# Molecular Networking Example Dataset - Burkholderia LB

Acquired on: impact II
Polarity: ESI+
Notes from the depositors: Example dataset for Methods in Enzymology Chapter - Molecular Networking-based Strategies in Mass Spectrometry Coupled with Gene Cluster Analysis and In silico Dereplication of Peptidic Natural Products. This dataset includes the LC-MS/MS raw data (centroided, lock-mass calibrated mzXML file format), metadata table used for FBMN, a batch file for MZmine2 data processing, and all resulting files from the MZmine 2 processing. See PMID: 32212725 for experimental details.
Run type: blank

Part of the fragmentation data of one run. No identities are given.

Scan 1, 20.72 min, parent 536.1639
BEGIN PEAKS
73.0456 | 24
147.0658 | 46
149.0449 | 28
207.0322 | 7
221.0853 | 13
223.0645 | 5
225.0437 | 6
239.0954 | 5
265.0199 | 5
266.9996 | 2
281.0512 | 100
297.0820 | 3
299.0619 | 49
326.9664 | 15
341.0184 | 7
344.9765 | 7
359.0278 | 4
415.0362 | 9
503.1060 | 26
519.1375 | 15
536.1637 | 14
END PEAKS

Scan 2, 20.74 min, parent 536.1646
BEGIN PEAKS
73.0458 | 23
147.0658 | 45
149.0451 | 24
167.0557 | 3
207.0327 | 8
221.0850 | 12
223.0643 | 6
225.0435 | 6
239.0958 | 3
265.0202 | 6
266.9997 | 2
281.0513 | 100
282.0521 | 24
299.0617 | 42
326.9660 | 16
341.0178 | 7
344.9769 | 7
359.0280 | 3
415.0361 | 9
503.1064 | 25
519.1376 | 15
536.1640 | 14
END PEAKS

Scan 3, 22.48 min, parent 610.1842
BEGIN PEAKS
73.0458 | 81
147.0659 | 46
149.0451 | 33
221.0846 | 70
239.0956 | 29
266.9993 | 56
281.0518 | 48
285.0101 | 40
299.0622 | 29
326.9652 | 8
355.0700 | 100
400.9847 | 14
418.9975 | 9
577.1254 | 5
610.1816 | 68
END PEAKS

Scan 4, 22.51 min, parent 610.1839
BEGIN PEAKS
73.0459 | 68
147.0659 | 44
149.0453 | 25
167.0560 | 3
207.0329 | 6
221.0849 | 64
225.0437 | 5
239.0956 | 22
266.9995 | 58
281.0515 | 48
285.0105 | 33
299.0625 | 25
326.9663 | 9
341.0192 | 2
344.9770 | 5
355.0699 | 100
371.1008 | 4
400.9849 | 18
415.0366 | 5
418.9954 | 7
577.1248 | 5
610.1827 | 66
END PEAKS

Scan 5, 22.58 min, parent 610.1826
BEGIN PEAKS
73.0458 | 51
147.0657 | 36
149.0449 | 19
207.0324 | 6
221.0846 | 56
222.0855 | 12
239.0950 | 15
266.9991 | 57
267.9995 | 13
281.0511 | 50
282.0517 | 12
285.0097 | 22
299.0614 | 18
326.9657 | 9
355.0692 | 100
356.0699 | 32
371.0999 | 5
400.9839 | 20
415.0355 | 5
418.9947 | 4
577.1245 | 5
610.1819 | 69
END PEAKS

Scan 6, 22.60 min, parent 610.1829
BEGIN PEAKS
73.0458 | 52
147.0658 | 38
149.0451 | 20
207.0329 | 6
221.0847 | 59
222.0856 | 12
239.0952 | 15
266.9994 | 57
267.9997 | 13
281.0513 | 50
282.0521 | 12
285.0099 | 24
299.0617 | 17
326.9661 | 9
355.0692 | 100
356.0699 | 32
371.1006 | 5
400.9843 | 20
415.0357 | 5
418.9951 | 5
577.1239 | 5
610.1821 | 71
END PEAKS

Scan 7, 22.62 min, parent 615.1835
BEGIN PEAKS
73.0457 | 100
75.0425 | 28
147.0655 | 46
149.0449 | 30
151.0420 | 15
221.0848 | 48
223.0831 | 48
225.0815 | 6
239.0962 | 18
241.0938 | 18
267.0002 | 28
268.9971 | 48
283.0492 | 35
287.0071 | 28
301.0591 | 23
328.9625 | 8
357.0676 | 81
403.9840 | 15
421.9929 | 7
580.1237 | 7
613.1807 | 95
615.1807 | 27
END PEAKS

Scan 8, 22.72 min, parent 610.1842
BEGIN PEAKS
73.0458 | 75
147.0659 | 48
149.0452 | 28
167.0559 | 4
207.0328 | 7
221.0847 | 66
239.0954 | 23
266.9993 | 61
281.0514 | 54
285.0100 | 36
299.0623 | 26
326.9659 | 9
341.0187 | 3
344.9773 | 5
355.0696 | 100
371.1008 | 5
400.9849 | 18
415.0359 | 4
418.9950 | 5
577.1241 | 5
610.1818 | 64
END PEAKS

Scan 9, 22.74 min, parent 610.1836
BEGIN PEAKS
73.0458 | 86
147.0657 | 48
149.0451 | 29
221.0847 | 73
239.0954 | 24
266.9992 | 65
281.0514 | 53
285.0097 | 35
299.0618 | 29
326.9659 | 7
355.0694 | 100
400.9843 | 19
415.0358 | 5
418.9965 | 6
577.1245 | 4
610.1812 | 63
END PEAKS
